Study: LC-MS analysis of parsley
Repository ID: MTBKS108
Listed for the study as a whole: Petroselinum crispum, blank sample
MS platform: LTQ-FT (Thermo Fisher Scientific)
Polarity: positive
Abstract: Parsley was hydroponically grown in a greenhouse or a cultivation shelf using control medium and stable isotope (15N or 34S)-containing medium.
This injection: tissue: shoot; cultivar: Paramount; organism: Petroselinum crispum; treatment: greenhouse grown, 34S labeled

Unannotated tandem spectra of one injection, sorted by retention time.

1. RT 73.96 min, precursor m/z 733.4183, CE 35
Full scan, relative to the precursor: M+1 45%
269.003 : 182
351.214 : 149
383.361 : 168
398.990 : 109
405.110 : 89
409.291 : 109
441.266 : 237
443.055 : 89
484.515 : 82
487.769 : 179
491.469 : 75
531.143 : 82
566.498 : 82
599.582 : 177
606.146 : 109
632.477 : 229
644.258 : 76
644.959 : 220
646.356 : 116
651.270 : 122
654.568 : 242
659.667 : 82
689.510 : 76
697.436 : 142
701.174 : 77
705.407 : 116
715.149 : 999
715.865 : 154

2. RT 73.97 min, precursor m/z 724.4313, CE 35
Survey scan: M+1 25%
220.150 : 324
222.014 : 274
234.927 : 650
251.139 : 575
252.137 : 491
253.048 : 354
264.263 : 369
265.157 : 381
279.875 : 557
308.332 : 456
322.988 : 328
324.032 : 323
334.013 : 470
352.922 : 332
367.778 : 358
368.901 : 431
382.683 : 269
397.286 : 413
411.263 : 539
412.051 : 285
562.588 : 712
647.129 : 288
655.431 : 386
687.809 : 290
690.310 : 999
691.088 : 950
707.943 : 472
708.684 : 504

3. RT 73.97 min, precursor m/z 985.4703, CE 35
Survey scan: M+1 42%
700.409 : 80
724.698 : 27
734.293 : 55
805.383 : 168
822.813 : 224
823.417 : 999
913.578 : 27
931.369 : 36
949.360 : 92
967.386 : 30

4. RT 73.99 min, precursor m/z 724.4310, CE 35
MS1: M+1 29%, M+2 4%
207.005 : 179
219.017 : 460
234.950 : 999
235.910 : 93
251.093 : 799
252.063 : 166
263.017 : 623
278.931 : 560
280.053 : 161
295.166 : 317
307.038 : 328
309.282 : 118
321.106 : 87
323.028 : 571
339.015 : 119
339.872 : 96
350.802 : 315
352.971 : 261
366.970 : 333
395.050 : 154
411.065 : 370
412.111 : 161
454.809 : 125
499.036 : 218
499.934 : 97
688.691 : 642
689.563 : 196
690.240 : 169

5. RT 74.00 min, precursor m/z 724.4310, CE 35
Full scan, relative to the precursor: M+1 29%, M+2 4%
206.866 : 377
209.128 : 333
219.023 : 736
220.073 : 614
234.869 : 589
236.136 : 459
237.081 : 999
250.964 : 419
252.129 : 624
252.926 : 581
265.123 : 314
278.902 : 373
280.940 : 439
295.169 : 361
322.989 : 814
325.030 : 614
340.856 : 421
349.926 : 315
351.969 : 255
366.895 : 413
410.933 : 463
419.253 : 318
617.227 : 340
618.244 : 402
619.300 : 255
648.769 : 277
690.184 : 375
708.544 : 473

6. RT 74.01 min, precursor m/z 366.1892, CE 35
123.856 : 999
243.170 : 329
277.208 : 189
348.132 : 185
349.038 : 22
357.193 : 39

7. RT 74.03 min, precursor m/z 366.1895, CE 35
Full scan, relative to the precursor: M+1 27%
123.931 : 999
177.938 : 29
243.133 : 253
277.083 : 151
348.195 : 136
348.893 : 29

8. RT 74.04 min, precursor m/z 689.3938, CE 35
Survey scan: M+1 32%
204.091 : 224
323.363 : 284
329.259 : 172
351.293 : 242
419.212 : 441
427.253 : 212
447.246 : 88
469.484 : 150
472.265 : 130
475.306 : 150
497.215 : 326
499.672 : 245
501.510 : 182
555.341 : 119
559.343 : 279
567.027 : 227
587.273 : 109
611.088 : 161
615.704 : 170
626.384 : 98
631.236 : 111
639.431 : 119
645.169 : 171
652.244 : 182
655.310 : 194
657.292 : 517
659.679 : 140
671.331 : 999

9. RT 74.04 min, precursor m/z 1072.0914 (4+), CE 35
409.277 : 184
508.314 : 390
579.383 : 145
779.142 : 317
843.135 : 277
844.042 : 172
844.866 : 735
852.008 : 211
853.356 : 154
899.337 : 274
908.703 : 996
909.377 : 560
910.134 : 326
1225.751 : 343
1235.043 : 999
1236.144 : 717
1255.034 : 143
1260.417 : 247
1289.697 : 173
1292.805 : 496
1300.732 : 364
1321.431 : 157
1322.071 : 146
1465.314 : 159
1502.369 : 218
1661.096 : 221
1734.819 : 151
1890.987 : 154

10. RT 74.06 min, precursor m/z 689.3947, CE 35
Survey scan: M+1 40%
239.038 : 78
245.253 : 153
250.913 : 169
271.115 : 177
308.889 : 180
310.912 : 112
315.282 : 170
325.210 : 160
326.809 : 120
353.158 : 207
413.442 : 235
417.210 : 243
419.137 : 190
455.719 : 135
513.199 : 303
547.627 : 103
555.467 : 742
589.118 : 168
596.003 : 497
599.074 : 202
615.105 : 218
645.011 : 95
653.475 : 251
656.034 : 143
671.242 : 999

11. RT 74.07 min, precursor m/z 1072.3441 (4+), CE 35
409.273 : 152
779.530 : 118
842.782 : 70
843.636 : 48
895.411 : 58
908.753 : 428
909.558 : 472
910.280 : 129
943.233 : 48
981.347 : 98
1001.142 : 52
1025.735 : 51
1054.366 : 51
1074.877 : 72
1107.899 : 69
1151.374 : 77
1215.892 : 97
1234.949 : 999
1235.771 : 254
1236.633 : 113
1260.238 : 245
1292.714 : 330
1316.038 : 77
1358.180 : 77
1392.719 : 67
1576.782 : 48
1838.986 : 50
1961.774 : 64

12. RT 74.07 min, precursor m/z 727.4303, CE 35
210.172 : 203
220.110 : 251
221.213 : 410
222.145 : 317
234.926 : 958
238.250 : 223
253.148 : 197
254.128 : 361
264.234 : 263
265.862 : 213
308.890 : 728
317.181 : 263
322.298 : 390
353.831 : 263
412.089 : 654
417.410 : 794
453.715 : 242
455.008 : 541
459.078 : 207
572.830 : 294
586.484 : 560
618.282 : 620
653.304 : 280
667.137 : 504
681.588 : 999
692.107 : 241
708.422 : 499
709.396 : 230
